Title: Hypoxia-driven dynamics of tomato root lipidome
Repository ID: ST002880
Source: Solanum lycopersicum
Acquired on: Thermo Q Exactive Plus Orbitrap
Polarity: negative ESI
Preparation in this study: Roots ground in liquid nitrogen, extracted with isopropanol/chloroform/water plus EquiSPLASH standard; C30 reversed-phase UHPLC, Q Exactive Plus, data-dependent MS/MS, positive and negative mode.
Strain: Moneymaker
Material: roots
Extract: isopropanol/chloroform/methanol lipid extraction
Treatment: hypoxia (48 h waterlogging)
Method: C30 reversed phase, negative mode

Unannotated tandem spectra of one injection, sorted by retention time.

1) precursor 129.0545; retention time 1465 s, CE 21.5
**high, above 40% of base peak** 85.028, 99.924, 101.023
**mid, 10-40%** 58.959

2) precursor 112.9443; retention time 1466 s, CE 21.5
**high, above 40% of base peak** 68.994

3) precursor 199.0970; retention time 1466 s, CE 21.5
**high, above 40% of base peak** 155.107, 156.894, 166.890, 199.097
**mid, 10-40%** 61.939, 66.929, 68.995, 96.925, 110.942, 127.111, 152.915, 155.892, 182.857

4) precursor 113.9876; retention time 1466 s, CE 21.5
**high, above 40% of base peak** 68.994, 69.998
**mid, 10-40%** 113.988
**low, below 10%** 59.049, 97.930

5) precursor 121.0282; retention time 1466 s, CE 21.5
**high, above 40% of base peak** 121.028
**low, below 10%** 52.876, 67.756, 70.774, 70.821, 70.825, 94.028, 109.770, 112.169

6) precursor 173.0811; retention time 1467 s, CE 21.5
**high, above 40% of base peak** 111.080, 173.081
**mid, 10-40%** 129.878
**low, below 10%** 57.033, 59.012, 72.016, 99.924, 111.043, 115.919, 116.927, 127.111, 129.055, 129.091, 145.086, 155.071

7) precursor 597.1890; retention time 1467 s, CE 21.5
**high, above 40% of base peak** 158.974
**mid, 10-40%** 100.932, 115.919
**low, below 10%** 78.011, 84.883, 103.068, 112.984, 133.030, 138.086, 157.872, 465.701

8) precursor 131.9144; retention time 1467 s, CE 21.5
**high, above 40% of base peak** 115.919
**mid, 10-40%** 71.011, 99.925
**low, below 10%** 100.932

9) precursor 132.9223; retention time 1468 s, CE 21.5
**high, above 40% of base peak** 115.919
**mid, 10-40%** 132.922
**low, below 10%** 100.932, 116.920

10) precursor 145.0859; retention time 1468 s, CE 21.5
**high, above 40% of base peak** 100.932, 115.919
**mid, 10-40%** 83.049, 101.059, 116.919
**low, below 10%** 99.080, 99.924, 101.932, 116.927, 145.086

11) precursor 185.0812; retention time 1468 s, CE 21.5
**high, above 40% of base peak** 140.899, 141.091, 156.894, 185.081
**mid, 10-40%** 125.096
**low, below 10%** 59.012, 82.103, 123.080, 176.798

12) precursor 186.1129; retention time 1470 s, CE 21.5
**high, above 40% of base peak** 125.096, 186.113
**mid, 10-40%** 158.892
**low, below 10%** 63.065, 127.888, 139.888, 141.904, 142.095, 142.897, 143.070, 154.916

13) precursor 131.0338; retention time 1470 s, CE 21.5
**high, above 40% of base peak** 85.064, 87.044, 113.925, 131.034
**mid, 10-40%** 99.924, 102.061

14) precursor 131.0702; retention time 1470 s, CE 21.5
**high, above 40% of base peak** 87.044, 113.925, 131.070
**mid, 10-40%** 85.064, 99.924, 116.053

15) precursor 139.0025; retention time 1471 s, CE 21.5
**high, above 40% of base peak** 96.959, 111.007, 139.004

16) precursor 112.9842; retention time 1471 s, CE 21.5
**high, above 40% of base peak** 68.994
**low, below 10%** 112.984

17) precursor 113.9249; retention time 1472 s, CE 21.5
**high, above 40% of base peak** 68.994, 69.998, 113.925
**low, below 10%** 71.079, 97.930

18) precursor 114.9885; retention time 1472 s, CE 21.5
**high, above 40% of base peak** 68.994, 99.924
**mid, 10-40%** 97.930, 114.989
**low, below 10%** 69.997, 71.013

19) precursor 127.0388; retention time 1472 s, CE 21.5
**high, above 40% of base peak** 83.049
**mid, 10-40%** 71.091, 82.095, 113.107, 127.039

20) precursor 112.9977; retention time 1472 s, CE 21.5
**high, above 40% of base peak** 68.994

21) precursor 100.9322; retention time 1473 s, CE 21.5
**high, above 40% of base peak** 100.932
**low, below 10%** 53.007

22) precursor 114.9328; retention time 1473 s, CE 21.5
**high, above 40% of base peak** 68.994, 99.924, 114.933
**mid, 10-40%** 70.978, 97.930
**low, below 10%** 59.012, 64.921, 69.998, 71.012, 71.049

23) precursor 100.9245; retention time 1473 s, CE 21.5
**high, above 40% of base peak** 100.925
**mid, 10-40%** 70.060, 70.064

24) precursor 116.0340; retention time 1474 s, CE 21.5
**high, above 40% of base peak** 99.924
**low, below 10%** 72.044, 73.028, 98.023, 116.034

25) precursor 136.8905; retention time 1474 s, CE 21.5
**high, above 40% of base peak** 93.033, 136.891
**low, below 10%** 57.894, 93.044

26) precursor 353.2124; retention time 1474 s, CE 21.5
**high, above 40% of base peak** 353.212
**low, below 10%** 61.015, 339.213, 346.420

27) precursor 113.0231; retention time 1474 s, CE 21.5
**high, above 40% of base peak** 68.994

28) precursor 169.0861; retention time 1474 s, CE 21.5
**high, above 40% of base peak** 125.096
**mid, 10-40%** 71.044, 169.086
**low, below 10%** 71.049, 97.064, 123.080, 125.059, 126.099

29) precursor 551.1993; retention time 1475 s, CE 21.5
**high, above 40% of base peak** 112.984
**mid, 10-40%** 68.994

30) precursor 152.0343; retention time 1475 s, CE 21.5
**high, above 40% of base peak** 152.034
**mid, 10-40%** 97.268
**low, below 10%** 91.930, 125.917

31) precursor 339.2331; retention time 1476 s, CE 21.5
**high, above 40% of base peak** 339.233
**low, below 10%** 163.112

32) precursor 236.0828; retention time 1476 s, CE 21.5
**high, above 40% of base peak** 176.024, 178.040
**mid, 10-40%** 91.930, 103.919, 135.993, 145.930, 174.009, 203.941, 204.939, 236.082
**low, below 10%** 87.924, 107.924, 156.166, 162.892, 164.209, 190.927, 194.036

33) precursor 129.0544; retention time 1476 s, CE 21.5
**high, above 40% of base peak** 85.028, 129.054
**mid, 10-40%** 101.023

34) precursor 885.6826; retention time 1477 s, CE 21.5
**high, above 40% of base peak** 276.011, 700.584, 771.140, 854.903, 872.105

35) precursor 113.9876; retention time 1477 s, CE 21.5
**high, above 40% of base peak** 68.994, 69.998
**mid, 10-40%** 113.988
**low, below 10%** 59.049, 70.028, 97.930

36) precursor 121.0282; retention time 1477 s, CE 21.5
**high, above 40% of base peak** 121.028
**mid, 10-40%** 70.394
**low, below 10%** 57.470, 70.390, 94.028, 96.457, 101.828

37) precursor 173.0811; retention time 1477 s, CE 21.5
**high, above 40% of base peak** 111.080, 173.081
**low, below 10%** 59.012, 70.920, 70.924, 75.007, 99.924, 114.865, 115.919, 116.927, 119.154, 127.112, 129.054, 129.091, 129.878, 145.085

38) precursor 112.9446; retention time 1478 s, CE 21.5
**high, above 40% of base peak** 68.994

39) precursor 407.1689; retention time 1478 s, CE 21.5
**high, above 40% of base peak** 112.984
**low, below 10%** 53.946, 59.926, 68.994, 80.955, 160.880, 254.226

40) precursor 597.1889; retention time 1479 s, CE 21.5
**high, above 40% of base peak** 115.919, 158.974
**mid, 10-40%** 100.932, 112.984
**low, below 10%** 85.914, 151.029, 340.336, 429.990

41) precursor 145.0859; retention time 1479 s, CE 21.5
**high, above 40% of base peak** 115.919
**mid, 10-40%** 83.049, 100.932, 101.059, 145.086
**low, below 10%** 99.080, 99.924, 101.932, 116.919, 116.927

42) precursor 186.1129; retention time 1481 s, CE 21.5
**high, above 40% of base peak** 125.096, 186.113
**mid, 10-40%** 158.892
**low, below 10%** 59.012, 107.049, 127.888, 139.888, 141.904, 142.094, 142.897, 169.086

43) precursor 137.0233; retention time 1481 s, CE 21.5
**high, above 40% of base peak** 93.033, 137.023
**mid, 10-40%** 93.045, 108.020
**low, below 10%** 69.021

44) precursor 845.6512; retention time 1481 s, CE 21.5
**high, above 40% of base peak** 70.664
**mid, 10-40%** 92.739, 165.095, 358.361, 483.933

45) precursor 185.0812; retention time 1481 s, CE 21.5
**high, above 40% of base peak** 69.990, 140.899, 141.091, 156.894, 185.081
**mid, 10-40%** 123.080, 125.096, 138.890, 139.888, 141.904
**low, below 10%** 125.983, 127.889, 158.108

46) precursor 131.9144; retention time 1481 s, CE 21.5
**high, above 40% of base peak** 115.919
**low, below 10%** 73.956, 94.857, 99.924, 100.932

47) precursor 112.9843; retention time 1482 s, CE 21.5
**high, above 40% of base peak** 68.994
**low, below 10%** 112.984

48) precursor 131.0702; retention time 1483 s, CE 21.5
**high, above 40% of base peak** 85.064, 87.044, 131.070
**mid, 10-40%** 85.069, 92.068, 113.925, 122.085

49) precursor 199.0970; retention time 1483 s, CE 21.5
**high, above 40% of base peak** 155.107, 156.893, 199.096
**mid, 10-40%** 96.925, 110.942, 111.080, 135.046, 137.096, 169.008, 195.209

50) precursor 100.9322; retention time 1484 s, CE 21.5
**high, above 40% of base peak** 100.932
**low, below 10%** 74.033

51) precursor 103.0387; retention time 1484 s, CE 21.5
**high, above 40% of base peak** 57.033
**mid, 10-40%** 59.049, 103.039
**low, below 10%** 66.932

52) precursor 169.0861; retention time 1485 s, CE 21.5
**high, above 40% of base peak** 125.096
**mid, 10-40%** 70.923, 71.049, 169.086
**low, below 10%** 81.992, 83.049, 97.065, 125.060

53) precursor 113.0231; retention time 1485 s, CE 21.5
**high, above 40% of base peak** 68.994

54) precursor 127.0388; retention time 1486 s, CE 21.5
**high, above 40% of base peak** 70.144
**mid, 10-40%** 69.308, 70.140, 83.049, 90.444, 91.197, 91.413

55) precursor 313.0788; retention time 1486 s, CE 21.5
**high, above 40% of base peak** 75.007, 91.021
**mid, 10-40%** 70.942, 70.946, 255.232
**low, below 10%** 188.841, 297.047, 298.728

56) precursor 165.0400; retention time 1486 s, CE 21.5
**high, above 40% of base peak** 149.008, 165.040
**mid, 10-40%** 70.991, 70.995, 121.028

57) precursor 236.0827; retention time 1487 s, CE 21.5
**high, above 40% of base peak** 176.024, 178.040
**mid, 10-40%** 91.930, 103.919, 174.009, 236.082
**low, below 10%** 107.925, 135.993, 190.928, 203.940

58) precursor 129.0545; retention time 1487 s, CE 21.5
**high, above 40% of base peak** 85.028
**mid, 10-40%** 78.093, 113.110, 129.055

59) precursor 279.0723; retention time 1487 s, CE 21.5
**high, above 40% of base peak** 129.018
**mid, 10-40%** 111.007, 139.106, 256.001

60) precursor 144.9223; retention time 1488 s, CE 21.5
**high, above 40% of base peak** 83.049, 100.932, 101.059, 115.919
**mid, 10-40%** 70.904, 99.080
**low, below 10%** 93.899, 100.023
